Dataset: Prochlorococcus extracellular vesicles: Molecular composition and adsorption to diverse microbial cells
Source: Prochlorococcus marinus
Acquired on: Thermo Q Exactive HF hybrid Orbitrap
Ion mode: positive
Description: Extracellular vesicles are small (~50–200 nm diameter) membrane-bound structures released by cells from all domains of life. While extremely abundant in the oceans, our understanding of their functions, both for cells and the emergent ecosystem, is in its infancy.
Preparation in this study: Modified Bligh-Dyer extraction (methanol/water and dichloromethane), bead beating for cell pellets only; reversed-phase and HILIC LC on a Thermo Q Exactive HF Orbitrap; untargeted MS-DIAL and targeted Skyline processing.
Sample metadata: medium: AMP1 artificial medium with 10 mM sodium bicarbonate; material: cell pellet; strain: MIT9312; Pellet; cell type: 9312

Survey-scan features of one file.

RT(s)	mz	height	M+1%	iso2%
155	332.218	6.9e4	-	-
156	176.128	4.1e5	-	-
156	360.202	4.1e5	-	-
156	174.113	4.0e5	-	-
156	366.176	3.8e5	-	-
156	141.066	3.8e5	-	-
156	86.061	2.6e5	-	-
156	235.015	2.6e5	-	-
156	184.133	1.8e5	-	-
156	254.059	1.6e5	-	-
156	155.118	1.2e5	-	-
156	107.070	1.2e5	-	-
156	240.170	1.2e5	-	-
156	352.201	9.1e4	-	-
157	201.160	6.2e5	-	-
157	523.163	6.1e5	-	-
157	223.053	4.3e5	-	-
157	230.060	3.3e5	-	-
157	340.197	3.3e5	-	-
157	133.473	3.1e5	-	-
157	239.085	2.9e5	-	-
157	610.183	9.9e4	-	-
157	229.154	6.4e5	-	-
157	579.416	6.2e5	35	-
157	239.139	5.5e5	-	-
157	106.065	5.4e5	-	-
157	84.081	5.4e5	-	-
157	383.056	5.1e5	-	-
157	124.076	4.6e5	-	-
157	358.207	4.6e5	-	-
157	174.103	4.6e5	-	-
157	227.139	4.0e5	-	-
157	182.092	3.9e5	-	-
157	584.229	3.7e5	-	-
157	261.121	3.7e5	-	-
157	263.139	3.3e5	-	-
157	85.065	3.2e5	-	-
157	313.187	2.9e5	-	-
157	224.080	2.7e5	-	-
157	207.113	2.7e5	-	-
157	166.045	2.7e5	-	-
157	371.363	2.6e5	-	-
157	208.063	2.4e5	-	-
157	300.192	2.1e5	-	-
157	259.101	1.2e5	-	-
157	152.071	1.1e5	-	-
158	269.070	4.7e5	-	-
158	123.117	4.3e5	-	-
158	166.048	3.4e5	-	-
158	272.295	3.4e5	-	-
158	132.680	3.4e5	-	-
158	187.144	3.3e5	-	-
158	210.160	2.9e5	-	-
158	201.440	2.8e5	-	-
158	202.925	2.8e5	-	-
158	142.123	2.8e5	-	-
158	211.144	2.7e5	-	-
158	311.096	2.6e5	-	-
158	407.374	2.6e5	-	-
158	172.087	2.5e5	-	-
158	124.041	2.3e5	-	-
158	439.330	2.1e5	-	-
158	259.165	1.6e5	-	-
158	653.334	1.4e5	-	-
158	213.093	9.9e4	-	-
158	257.150	8.8e4	-	-
159	168.113	5.0e5	-	-
159	520.087	4.5e5	17	-
159	146.117	3.7e5	-	-
159	314.181	3.0e5	-	-
159	184.170	2.6e5	-	-
159	343.068	2.2e5	-	-
159	589.191	2.1e5	-	-
159	116.071	1.8e5	-	-
159	196.144	1.5e5	-	-
159	206.175	1.5e5	-	-
160	181.097	5.1e5	-	-
160	295.101	4.6e5	-	-
160	390.003	3.8e5	-	-
160	388.995	3.0e5	-	-
160	125.038	2.5e5	-	-
160	110.060	2.0e5	-	-
160	441.110	1.8e5	-	-
160	143.120	1.6e5	-	-
160	410.000	1.6e5	-	-
160	189.053	1.3e5	-	-
160	215.088	9.9e4	-	-
161	223.082	3.2e5	-	-
161	122.007	1.2e5	-	-
161	590.021	1.1e5	-	-
161	182.078	1.0e5	-	-
161	296.135	6.5e4	-	-
162	250.051	4.4e5	-	-
162	180.045	3.1e5	-	-
162	555.051	2.2e5	-	-
162	392.000	1.9e5	-	-
162	168.047	1.5e5	-	-
162	167.055	1.4e5	-	-
162	179.054	1.3e5	-	-
162	536.166	1.2e5	-	-
162	557.048	1.1e5	-	-
162	129.077	1.1e5	-	-
162	114.103	1.0e5	-	-
162	215.094	9.8e4	-	-
163	392.014	5.4e5	-	-
163	446.071	4.4e5	-	-
163	165.067	4.4e5	-	-
163	88.051	4.2e5	-	-
163	528.124	2.9e5	-	-
163	460.087	2.1e5	-	-
163	186.123	1.8e5	-	-
163	260.096	1.4e5	-	-
163	169.108	1.1e5	-	-
163	274.112	1.1e5	-	-
163	206.082	1.1e5	-	-
163	218.175	1.0e5	-	-
163	129.139	1.0e5	-	-
163	221.129	9.6e4	-	-
163	335.158	9.0e4	-	-
163	213.123	8.5e4	-	-
163	176.071	7.8e4	-	-
164	163.033	4.9e5	-	-
164	451.027	2.2e5	-	-
164	103.095	2.0e5	-	-
164	445.165	1.8e5	-	-
165	275.091	2.1e5	-	-
165	427.977	1.8e5	-	-
165	425.979	1.7e5	-	-
165	140.068	1.4e5	-	-
165	180.035	1.3e5	-	-
165	455.125	1.2e5	-	-
165	169.097	1.1e5	-	-
165	156.042	1.1e5	-	-
165	216.124	9.5e4	-	-
165	84.058	9.1e4	-	-
165	115.123	8.9e4	-	-
165	166.087	8.6e4	-	-
166	172.116	5.6e5	-	-
166	192.062	1.4e5	-	-
166	186.944	1.2e5	-	-
166	210.197	1.0e5	-	-
166	273.148	8.4e4	-	-
166	86.080	8.1e4	-	-
168	190.098	5.0e5	-	-
168	174.082	2.2e5	-	-
168	452.147	1.6e5	-	-
168	230.175	1.4e5	-	-
168	121.076	1.3e5	-	-
168	490.966	1.3e5	-	-
168	180.113	1.3e5	-	-
168	449.071	1.2e5	-	-
168	179.027	1.2e5	-	-
168	131.126	1.1e5	-	-
168	150.066	1.0e5	-	-
168	163.050	9.8e4	-	-
168	130.065	9.2e4	-	-
168	97.040	8.5e4	-	-
168	256.059	8.2e4	-	-
168	190.051	8.1e4	-	-
168	247.166	7.9e4	-	-
168	188.082	7.7e4	-	-
168	219.124	7.3e4	-	-
168	208.181	7.2e4	-	-
168	190.144	6.7e4	-	-
168	140.682	5.8e4	-	-
169	168.138	1.5e5	-	-
169	122.097	1.2e5	-	-
169	163.087	7.5e4	-	-
169	404.033	6.0e4	-	-
170	166.082	8.9e4	-	-
170	436.986	8.6e4	-	-
170	283.175	7.9e4	-	-
170	402.187	6.9e4	-	-
170	102.075	5.9e4	-	-
170	186.222	1.5e5	-	-
170	103.131	1.2e5	-	-
170	155.129	1.1e5	-	-
170	223.192	1.1e5	-	-
170	119.061	1.1e5	-	-
170	212.033	9.3e4	-	-
170	131.082	9.3e4	-	-
170	108.056	8.4e4	-	-
170	296.045	7.7e4	-	-
170	195.088	7.6e4	-	-
170	238.065	6.4e4	-	-
171	352.201	9.4e4	-	-
171	101.116	5.8e4	-	-
172	147.055	5.8e5	-	-
172	124.112	2.9e5	-	-
172	96.045	1.8e5	-	-
172	144.113	1.5e5	-	-
172	189.114	1.4e5	-	-
172	205.108	1.2e5	-	-
172	154.086	8.6e4	-	-
172	181.062	8.3e4	-	-
172	177.077	7.9e4	-	-
172	182.129	7.8e4	-	-
172	214.108	7.4e4	-	-
172	275.110	7.1e4	-	-
172	197.103	7.0e4	-	-
172	206.025	6.9e4	-	-
172	183.124	6.7e4	-	-
172	213.123	6.5e4	-	-
172	92.037	6.5e4	-	-
173	105.043	3.1e5	-	-
173	195.186	1.0e5	-	-
173	158.118	9.1e4	-	-
173	99.069	7.1e4	-	-
173	184.133	7.0e4	-	-
173	294.952	6.0e4	-	-
174	176.071	8.0e4	-	-
174	218.103	7.3e4	-	-
174	94.546	6.6e4	-	-
174	183.072	5.6e4	-	-
175	253.128	1.2e5	-	-
175	270.155	9.7e4	-	-
175	592.018	7.7e4	-	-
175	198.124	6.6e4	-	-
175	436.152	6.6e4	-	-
175	432.280	6.3e4	-	-
176	373.093	1.3e5	-	-
176	209.165	5.4e4	-	-
178	150.091	5.9e4	-	-
178	115.050	5.8e4	-	-
178	532.203	5.6e4	-	-
180	653.334	1.5e5	-	-
180	165.062	1.4e5	-	-
180	192.088	6.9e4	-	-
180	610.184	6.5e4	-	-
180	207.186	6.4e4	-	-
181	90.055	7.1e4	-	-
181	91.030	6.4e4	-	-
182	152.118	5.4e4	-	-
184	205.188	8.0e4	-	-
184	95.086	5.3e4	-	-
185	524.230	1.5e5	-	-
185	510.214	8.8e4	-	-
185	592.266	8.0e4	-	-
185	432.238	6.5e4	-	-
185	392.097	6.0e4	-	-
185	648.519	5.6e4	-	-
186	319.055	2.0e5	-	-
186	220.170	1.2e5	-	-
189	208.154	9.0e4	-	-
189	285.030	8.2e4	-	-
189	186.149	8.1e4	-	-
189	198.149	7.5e4	-	-
189	92.037	7.3e4	-	-
190	170.154	5.6e5	11	-
190	138.128	9.2e4	-	-
190	166.108	6.6e4	-	-
190	162.066	5.9e4	-	-
191	276.196	1.4e5	-	-
191	294.952	6.2e4	-	-
192	120.066	9.2e4	-	-
192	147.092	6.9e4	-	-
192	172.170	5.4e4	-	-
193	143.114	7.9e4	-	-
194	404.032	7.5e4	-	-
195	146.060	1.2e5	-	-
195	300.092	9.4e4	-	-
195	156.102	5.5e4	-	-
196	97.040	1.9e5	-	-
196	152.107	1.3e5	-	-
196	112.095	7.0e4	-	-
196	164.107	6.0e4	-	-
196	112.062	5.5e4	-	-
197	415.212	8.0e4	-	-
198	610.184	6.7e4	-	-
200	156.042	6.3e4	-	-
200	194.129	5.6e4	-	-
201	80.948	6.6e4	-	-
201	140.681	6.2e4	-	-
202	145.985	7.0e4	-	-
203	168.946	2.7e5	-	-
203	163.133	1.4e5	-	-
203	340.882	1.0e5	-	-
203	198.185	9.8e4	-	-
203	290.884	7.9e4	-	-
203	208.939	6.1e4	-	-
203	183.088	6.0e4	-	-
204	122.547	5.6e4	-	-
207	161.092	2.4e5	-	-
207	220.083	1.0e5	-	-
208	131.060	9.3e4	-	-
208	167.118	7.1e4	-	-
208	432.238	5.9e4	-	-
208	144.066	1.8e5	-	-
208	185.115	1.1e5	-	-
208	187.144	1.1e5	-	-
208	112.095	6.0e4	-	-
208	168.088	5.5e4	-	-
208	198.124	5.4e4	-	-
209	170.092	5.4e5	-	-
209	234.918	3.4e5	-	-
209	274.910	2.3e5	-	-
209	245.201	2.0e5	-	-
209	250.892	9.9e4	-	-
209	140.107	9.0e4	-	-
209	273.167	8.6e4	-	-
210	181.170	5.6e5	-	-
210	153.139	1.5e5	-	-
210	154.123	1.1e5	-	-
210	139.075	8.5e4	-	-
210	160.902	8.4e4	-	-
210	213.123	7.0e4	-	-
210	339.345	7.0e4	-	-
210	137.107	6.9e4	-	-
210	155.154	6.8e4	-	-
210	113.084	6.6e4	-	-
210	168.096	6.5e4	-	-
210	184.920	6.0e4	-	-
210	200.093	6.0e4	-	-
210	192.124	5.9e4	-	-
210	120.056	5.7e4	-	-
211	148.097	3.3e5	-	-
212	530.143	7.8e4	-	-
213	223.083	1.7e5	-	-
213	239.175	1.1e5	-	-
214	120.081	6.4e4	-	-
217	352.201	7.1e4	-	-
218	167.093	6.2e5	-	-
218	215.125	1.2e5	-	-
218	237.233	1.0e5	-	-
218	288.290	8.4e4	-	-
218	395.363	7.2e4	-	-
218	164.118	6.7e4	-	-
219	152.071	6.0e4	-	-
221	122.547	6.0e4	-	-
221	376.319	5.5e4	-	-
223	181.097	5.9e4	-	-
223	201.160	5.5e4	-	-
223	380.875	5.4e4	-	-
224	105.045	5.9e4	-	-
225	296.045	7.0e4	-	-
226	141.086	8.3e4	-	-
226	80.948	6.9e4	-	-
228	314.181	6.1e4	-	-
229	203.139	5.7e4	-	-
231	190.051	8.8e4	-	-
232	150.112	2.9e5	-	-
235	118.062	8.7e4	-	-
235	420.121	5.3e4	-	-
236	313.996	3.4e5	-	-
236	355.934	3.0e5	-	-
236	167.154	2.1e5	-	-
236	167.079	1.6e5	-	-
236	352.321	8.1e4	-	-
236	391.285	6.7e4	-	-
236	208.119	6.2e4	-	-
236	436.152	5.9e4	-	-
236	164.107	5.9e4	-	-
236	194.129	5.8e4	-	-
236	309.131	5.8e4	-	-
236	376.319	5.5e4	-	-
236	213.110	5.5e4	-	-
236	146.925	5.4e4	-	-
237	306.030	9.0e4	-	-
237	272.111	8.7e4	-	-
237	156.042	5.5e4	-	-
239	245.186	1.4e5	-	-
239	121.040	8.7e4	-	-
239	112.095	6.3e4	-	-
239	183.088	5.7e4	-	-
239	140.681	5.5e4	-	-
239	419.125	5.5e4	-	-
239	209.201	5.5e4	-	-
239	149.023	5.4e4	-	-
242	188.958	5.8e4	-	-
245	80.948	5.4e4	-	-
247	229.155	7.5e4	-	-
248	494.043	7.0e4	-	-
248	392.097	6.8e4	-	-
249	402.212	5.4e4	-	-
249	243.226	6.0e4	-	-
251	150.128	2.6e5	-	-
251	253.128	1.2e5	-	-
251	270.155	1.2e5	-	-
251	266.063	5.8e4	-	-
252	275.110	7.6e4	-	-
253	124.039	3.3e5	-	-
254	166.072	6.3e4	-	-
255	260.054	4.1e5	-	-
255	283.151	2.0e5	-	-
255	189.123	1.0e5	-	-
256	223.096	1.1e5	-	-
256	182.048	8.1e4	-	-
257	165.064	1.9e5	-	-
258	224.059	2.2e5	-	-
259	246.041	8.5e4	-	-
260	175.108	6.3e4	-	-
261	245.267	1.1e5	-	-
261	220.083	1.0e5	-	-
262	188.164	1.4e5	-	-
262	80.948	5.5e4	-	-
263	252.109	3.1e5	-	-
263	338.342	2.6e5	-	-
263	186.222	2.0e5	-	-
263	315.301	8.7e4	-	-
263	165.064	6.6e4	-	-
